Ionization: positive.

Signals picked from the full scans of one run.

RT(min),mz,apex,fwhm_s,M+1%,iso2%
10.59,393.207,2.3e4,1,-,-
10.60,780.551,2.2e6,2,39,-
10.60,782.565,1.7e6,2,33,-
10.60,808.580,8.9e5,2,32,-
10.60,806.564,8.9e5,2,37,-
10.60,754.533,3.8e5,2,22,19
10.60,832.577,3.4e5,1,34,22
10.60,804.549,2.3e5,2,40,-
10.60,768.577,1.8e5,2,27,-
10.60,755.533,1.3e5,3,56,15
10.60,766.567,8.8e4,2,-,-
10.60,780.831,7.0e4,1,-,-
10.60,830.562,6.9e4,2,33,-
10.60,816.585,4.7e4,2,38,43
10.60,782.846,4.3e4,1,-,-
10.60,764.547,4.3e4,2,41,-
10.60,728.521,4.3e4,2,36,27
10.60,721.472,2.5e4,2,-,-
10.60,858.590,2.4e4,2,-,-
10.60,741.531,2.3e4,2,-,-
10.60,758.567,4.0e6,2,34,-
10.60,760.580,1.8e6,2,31,5
10.60,784.581,1.3e6,2,35,-
10.60,786.595,9.5e5,2,31,-
10.60,810.596,8.7e5,2,29,12
10.60,703.572,7.4e5,2,34,7
10.60,732.549,5.8e5,2,33,12
10.60,214.918,3.7e5,2,-,-
10.60,746.592,1.9e5,2,36,11
10.60,758.849,1.2e5,2,-,-
10.60,794.595,1.0e5,3,-,-
10.60,790.560,5.8e4,2,67,-
10.60,344.875,5.1e4,2,-,-
10.60,836.612,4.4e4,2,39,21
10.60,842.517,4.3e4,2,48,-
10.60,742.563,4.2e4,3,-,-
10.60,760.857,4.2e4,1,-,-
10.60,232.927,4.2e4,2,-,-
10.60,198.939,4.1e4,2,-,-
10.60,778.547,3.8e4,2,-,-
10.60,474.833,3.6e4,2,-,-
10.60,391.775,3.5e4,2,-,-
10.60,273.917,3.0e4,2,-,-
10.60,816.578,2.8e4,2,63,73
10.60,689.561,2.7e4,2,-,-
10.60,844.533,2.4e4,2,-,-
10.60,494.812,2.4e4,2,-,-
10.60,792.056,2.2e4,1,-,-
10.61,788.611,3.6e5,1,32,-
10.61,398.762,3.3e5,2,44,-
10.61,478.328,2.6e5,2,23,-
10.61,371.265,1.9e5,2,40,-
10.61,399.768,1.9e5,2,31,-
10.61,411.770,1.3e5,2,43,-
10.61,744.579,1.2e5,1,-,-
10.61,504.344,9.7e4,2,26,-
10.61,412.778,9.5e4,2,42,-
10.61,813.678,8.8e4,2,54,28
10.61,706.540,7.2e4,1,-,-
10.61,385.753,7.1e4,2,43,-
10.61,319.194,6.5e4,2,19,-
10.61,724.519,6.4e4,2,-,-
10.61,239.966,6.3e4,2,18,-
10.61,750.538,5.6e4,2,44,39
10.61,184.074,5.6e4,2,-,-
10.61,424.778,5.5e4,2,40,-
10.61,463.738,5.3e4,3,35,-
10.61,413.784,5.0e4,2,44,-
10.61,745.594,4.9e4,2,-,-
10.61,506.357,4.6e4,2,29,-
10.61,410.763,4.1e4,2,52,-
10.61,774.611,3.9e4,2,-,-
10.61,718.572,3.6e4,2,42,45
10.61,392.778,3.4e4,2,48,-
10.61,603.530,2.9e4,3,37,-
10.61,426.318,2.8e4,2,-,-
10.61,464.745,2.7e4,2,-,-
10.61,372.273,2.7e4,2,-,-
10.61,321.207,2.6e4,2,-,-
10.61,707.534,2.5e4,3,-,-
10.61,343.196,2.5e4,2,-,-
10.61,773.614,2.2e4,2,-,-
10.61,139.990,3.1e5,3,5,35
10.61,98.962,5.6e4,3,-,-
10.61,271.916,4.3e4,2,-,-
10.61,463.747,3.7e4,2,51,-
10.61,502.326,2.6e4,2,42,-
10.61,100.957,2.3e4,3,-,-
10.62,230.889,4.0e4,8,-,-
10.62,165.987,3.9e4,3,-,-
10.62,627.532,2.3e4,3,45,-
10.62,137.987,7.2e4,6,16,-
10.62,163.991,2.6e4,2,-,-
10.63,96.962,5.5e4,8,-,-
10.63,225.911,3.0e4,3,-,-
10.63,90.507,2.7e4,5,-,-
10.63,241.884,2.7e4,3,-,-
10.64,124.087,6.5e4,5,-,-
10.64,172.957,5.0e4,3,-,-
10.64,131.931,3.1e4,3,-,-
